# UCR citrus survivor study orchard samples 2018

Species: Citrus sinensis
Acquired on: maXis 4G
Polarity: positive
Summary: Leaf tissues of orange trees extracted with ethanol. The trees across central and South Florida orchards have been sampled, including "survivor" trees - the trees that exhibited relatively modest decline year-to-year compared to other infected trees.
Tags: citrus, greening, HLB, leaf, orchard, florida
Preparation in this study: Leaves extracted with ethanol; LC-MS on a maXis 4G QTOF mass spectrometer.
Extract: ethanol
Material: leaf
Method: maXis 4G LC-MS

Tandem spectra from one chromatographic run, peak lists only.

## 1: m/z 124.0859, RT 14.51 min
115.9641 / 2
124.0855 / 100

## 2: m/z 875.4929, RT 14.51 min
228.9725 / 3
242.9373 / 2
270.8405 / 3
270.9845 / 12
296.1570 / 3
313.2765 / 8
316.9567 / 4
329.0258 / 17
375.9905 / 3
392.9993 / 4
405.2352 / 3
597.2728 / 14
598.2792 / 4
605.2349 / 24
606.2388 / 8
852.6160 / 3
873.4180 / 4
875.4930 / 100

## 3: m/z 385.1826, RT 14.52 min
101.0701 / 26
121.0601 / 21
123.0392 / 27
137.0563 / 82
139.0699 / 17
179.0692 / 21
181.0908 / 27
183.0625 / 18
197.0784 / 19
211.0845 / 44
216.9133 / 26
250.9509 / 19
255.1211 / 28
316.8984 / 23
328.0995 / 18
331.0760 / 19
383.1717 / 87
385.1838 / 100

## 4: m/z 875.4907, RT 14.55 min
216.9199 / 3
226.9499 / 5
270.9856 / 9
286.9868 / 2
288.9973 / 3
329.0258 / 14
374.9909 / 2
430.9120 / 2
495.3412 / 2
597.2624 / 9
598.2662 / 2
605.2425 / 10
606.2327 / 3
607.2298 / 2
745.4784 / 2
811.4689 / 2
873.4427 / 4
875.4895 / 100

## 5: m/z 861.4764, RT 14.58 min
158.9646 / 1
198.9610 / 2
226.9511 / 3
270.9852 / 9
271.9866 / 2
288.9917 / 3
301.2077 / 2
323.1934 / 2
329.0270 / 8
583.2530 / 13
584.2548 / 7
585.2526 / 2
586.2548 / 2
605.2328 / 17
606.2393 / 5
607.2538 / 2
639.5001 / 2
861.4745 / 100

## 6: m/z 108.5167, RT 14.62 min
78.9971 / 42
87.0057 / 51
87.1006 / 34
88.0048 / 51
96.0081 / 100
97.0071 / 49
97.9990 / 52
98.0144 / 96
105.0161 / 97
107.0121 / 99

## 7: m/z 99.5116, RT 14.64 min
78.9982 / 15
79.9952 / 5
83.9954 / 3
84.9474 / 2
85.9478 / 2
87.0012 / 2
88.0044 / 70
89.0015 / 19
93.0017 / 3
97.0085 / 100
97.9806 / 3
98.0059 / 34

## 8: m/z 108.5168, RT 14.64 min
77.9979 / 23
78.9977 / 7
82.9939 / 6
86.0076 / 6
87.0037 / 100
88.0008 / 11
89.0072 / 7
95.0026 / 5
96.0083 / 67
97.0088 / 39
97.9489 / 4
97.9964 / 4
98.0121 / 9
98.8909 / 5
99.0120 / 11
100.9419 / 4
105.0121 / 7
106.0138 / 12

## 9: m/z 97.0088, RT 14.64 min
77.9978 / 36
78.9967 / 9
79.9991 / 18
87.0047 / 10
88.0034 / 70
92.9451 / 11
97.0088 / 100

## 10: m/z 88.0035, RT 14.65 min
77.9807 / 26
77.9991 / 100
81.9371 / 43
82.9955 / 30
86.0044 / 41
88.0014 / 43

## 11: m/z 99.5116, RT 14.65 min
77.0162 / 3
77.9970 / 8
78.9976 / 15
79.0166 / 9
79.9963 / 7
82.9986 / 2
83.9952 / 6
84.9950 / 5
87.0027 / 17
88.0036 / 94
88.0216 / 18
89.0015 / 16
89.9991 / 3
93.0000 / 4
96.0096 / 13
97.0090 / 100
97.1040 / 2
98.0056 / 52

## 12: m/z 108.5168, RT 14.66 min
77.0006 / 4
77.9978 / 22
86.0050 / 8
87.0031 / 100
87.1095 / 2
88.0042 / 4
95.0111 / 5
96.0085 / 34
97.0072 / 8
97.9531 / 3
98.0133 / 10
99.9464 / 5
106.0082 / 3

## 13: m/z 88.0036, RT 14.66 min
78.0001 / 54
81.9409 / 28
84.0011 / 76
85.0073 / 100
86.0055 / 89

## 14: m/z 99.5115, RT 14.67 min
77.9985 / 13
78.9981 / 10
79.0166 / 12
79.9965 / 4
83.9967 / 3
87.0036 / 41
88.0029 / 90
88.0205 / 12
89.0019 / 26
93.0008 / 3
93.0390 / 2
96.0079 / 25
97.0088 / 100
98.0062 / 24

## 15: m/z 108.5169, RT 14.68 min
77.9979 / 23
86.0062 / 13
87.0036 / 100
90.9479 / 2
95.0073 / 3
96.0087 / 35
97.0088 / 3
98.0119 / 3
99.9492 / 2
105.0151 / 3

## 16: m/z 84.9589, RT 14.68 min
84.9587 / 100

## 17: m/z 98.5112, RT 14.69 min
77.9974 / 22
86.0017 / 3
86.8749 / 4
87.0030 / 100
88.0053 / 4
89.0009 / 7
90.9469 / 3
96.0097 / 28
97.0073 / 3

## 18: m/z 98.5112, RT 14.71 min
77.9984 / 23
78.9991 / 5
86.0040 / 4
86.9739 / 3
87.0024 / 100
88.0033 / 3
88.0220 / 2
90.9448 / 4
95.0101 / 2
96.0083 / 70

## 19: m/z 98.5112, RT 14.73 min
77.9987 / 20
83.0003 / 4
87.0034 / 100
88.0039 / 10
90.9449 / 2
95.0091 / 6
96.0091 / 63
97.0086 / 5

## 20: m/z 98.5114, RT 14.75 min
77.9983 / 13
78.0477 / 2
78.9988 / 4
82.9970 / 12
86.0062 / 4
87.0032 / 100
88.0025 / 7
96.0081 / 66
97.0081 / 6

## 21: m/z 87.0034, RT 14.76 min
76.9986 / 17
82.9949 / 9
87.0029 / 100

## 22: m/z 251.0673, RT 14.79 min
171.0822 / 12
175.0371 / 11
178.0414 / 13
195.0656 / 12
197.0908 / 12
199.8464 / 13
208.9875 / 11
212.0694 / 12
220.0662 / 15
221.0939 / 11
223.0800 / 17
226.0509 / 20
227.0540 / 17
230.0659 / 17
237.0177 / 11
240.0567 / 13
241.0957 / 12
251.0691 / 100

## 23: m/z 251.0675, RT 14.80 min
79.9317 / 12
90.9475 / 12
115.9544 / 16
135.0369 / 11
143.9682 / 10
147.1146 / 10
159.0403 / 10
159.9660 / 10
168.9428 / 12
179.0654 / 13
187.0267 / 13
194.0829 / 10
203.0660 / 12
210.9869 / 11
221.0694 / 15
226.9177 / 13
246.9422 / 11
251.0640 / 100

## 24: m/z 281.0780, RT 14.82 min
133.9337 / 14
185.0568 / 14
188.8758 / 14
220.0251 / 14
228.8632 / 15
228.8992 / 15
230.0904 / 17
231.1019 / 20
231.9042 / 25
251.8808 / 17
258.0016 / 20
259.8906 / 32
261.9231 / 14
270.0933 / 21
272.0676 / 17
274.9266 / 16
279.2299 / 16
281.0799 / 100

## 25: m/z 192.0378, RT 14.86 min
108.8782 / 44
116.9906 / 38
128.9501 / 100
131.0491 / 30
145.9713 / 28
150.9579 / 23
167.9490 / 24
167.9717 / 31
167.9905 / 31
168.0355 / 57
172.0256 / 37
177.0381 / 23
177.9541 / 31
180.0369 / 25
181.0330 / 27
185.9623 / 23
186.9608 / 25
189.0545 / 36

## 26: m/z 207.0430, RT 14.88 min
84.9596 / 100
115.9349 / 23
125.9871 / 65
126.9873 / 33
128.9496 / 27
143.9865 / 33
144.0311 / 33
149.0632 / 40
172.0534 / 23
172.9879 / 27
175.0365 / 24
184.0232 / 31
184.9621 / 31
191.8709 / 25
196.0349 / 89
200.0425 / 24
205.0299 / 27
207.0449 / 67

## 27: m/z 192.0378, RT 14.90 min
82.9346 / 46
113.9706 / 44
120.9598 / 38
128.9487 / 55
131.0470 / 54
133.0933 / 48
141.0694 / 41
148.9866 / 38
160.0151 / 66
164.9849 / 70
167.9633 / 59
172.0256 / 100
181.0337 / 42
183.0352 / 42
187.0423 / 45
188.0432 / 51
189.0502 / 50
192.0380 / 84

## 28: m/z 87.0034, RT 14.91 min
76.9995 / 27
87.0031 / 100

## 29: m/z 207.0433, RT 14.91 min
82.9557 / 23
84.9590 / 100
85.9626 / 17
114.9887 / 19
125.9871 / 36
128.9460 / 18
129.9134 / 18
137.9670 / 17
143.9984 / 30
147.9595 / 19
158.9668 / 18
172.0072 / 18
184.9550 / 25
185.0573 / 46
191.0544 / 28
198.0748 / 18
200.0461 / 57
201.0463 / 19

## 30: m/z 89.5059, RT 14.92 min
77.9979 / 23
82.9958 / 7
87.0034 / 100

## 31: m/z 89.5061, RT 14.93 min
77.9979 / 16
82.9959 / 5
87.0035 / 100
88.0047 / 3

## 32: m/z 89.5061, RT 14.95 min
76.9991 / 5
77.9985 / 35
79.9424 / 2
81.9357 / 4
82.9951 / 3
86.0062 / 11
87.0031 / 100
88.0035 / 10

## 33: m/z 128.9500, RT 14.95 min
78.9951 / 24
82.0655 / 43
84.0786 / 94
84.9378 / 24
87.9404 / 12
88.9809 / 12
90.9026 / 14
97.9340 / 12
108.9602 / 39
111.9501 / 14
114.9407 / 13
116.0304 / 12
116.9470 / 15
116.9708 / 20
118.9414 / 19
118.9655 / 44
122.0229 / 13
128.9514 / 100

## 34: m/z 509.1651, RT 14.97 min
132.9700 / 2
251.0679 / 50
252.0688 / 6
258.0854 / 2
265.0858 / 6
269.0085 / 2
269.0775 / 10
281.0784 / 100
281.8422 / 2
282.0835 / 18
283.0872 / 3
299.0884 / 17
311.1230 / 3
337.1519 / 2
446.8035 / 2
460.5004 / 2

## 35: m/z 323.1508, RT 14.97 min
215.0341 / 6
239.0666 / 21
243.0712 / 5
243.1023 / 5
253.0881 / 5
253.1130 / 5
257.0803 / 5
259.0962 / 7
269.0520 / 5
271.0949 / 10
281.0776 / 100
282.0806 / 24
285.1099 / 5
297.1132 / 22
299.0875 / 20
311.1253 / 6
314.0892 / 7
321.1424 / 15

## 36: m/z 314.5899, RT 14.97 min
84.9574 / 26
185.0654 / 19
201.0447 / 18
211.0736 / 19
213.0550 / 29
230.8882 / 50
235.9756 / 19
243.0650 / 87
244.0657 / 19
248.9019 / 40
257.0802 / 21
259.0947 / 32
266.9112 / 22
271.0513 / 22
289.0636 / 100
289.9267 / 20
292.0853 / 28
295.0002 / 22

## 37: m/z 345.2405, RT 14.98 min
81.0324 / 24
125.0575 / 100
128.0601 / 17
163.1500 / 53
185.0597 / 21
200.0511 / 18
205.1956 / 21
213.0553 / 75
243.1713 / 83
244.1744 / 38
259.0981 / 21
273.8852 / 18
292.0309 / 21
305.0772 / 21
312.2469 / 19
314.0876 / 53
315.0604 / 18
345.2371 / 59

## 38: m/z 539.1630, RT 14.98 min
214.0537 / 2
281.0786 / 100
282.0819 / 17
299.0864 / 15
331.0501 / 2
426.1378 / 2

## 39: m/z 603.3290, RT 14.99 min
81.0686 / 3
163.1494 / 4
213.0549 / 8
229.0848 / 3
243.1692 / 20
244.1762 / 5
281.0725 / 9
282.0801 / 3
327.1560 / 9
343.2282 / 3
345.2386 / 85
346.2473 / 12
347.2375 / 3
349.1402 / 100
374.0140 / 3
428.7304 / 3
491.1356 / 4
583.5199 / 3

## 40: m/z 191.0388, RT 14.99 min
94.0389 / 58
100.9883 / 60
117.9789 / 71
121.9670 / 56
128.9536 / 65
131.0486 / 62
139.9619 / 52
147.9491 / 58
151.9502 / 49
160.0534 / 56
162.9875 / 51
164.9746 / 74
165.9839 / 75
167.9733 / 68
168.0304 / 56
172.0235 / 54
185.0600 / 56
189.0538 / 100

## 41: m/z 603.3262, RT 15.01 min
107.0838 / 4
125.0584 / 9
163.1508 / 4
183.0980 / 5
213.0578 / 9
243.1711 / 14
244.0661 / 5
253.0856 / 5
281.0774 / 11
343.2172 / 5
345.2395 / 100
346.2421 / 18
349.1404 / 80
350.1467 / 8
386.1020 / 3
491.1559 / 4
533.6443 / 5
560.9181 / 4

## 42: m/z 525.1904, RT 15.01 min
102.9716 / 5
163.0271 / 6
174.9115 / 5
244.0678 / 6
265.0418 / 6
265.0805 / 100
266.0829 / 18
267.1003 / 56
268.0877 / 5
273.0840 / 5
279.0721 / 5
279.0903 / 5
281.0756 / 48
282.0819 / 17
299.0858 / 12
345.9707 / 5
379.0982 / 5
414.2173 / 6
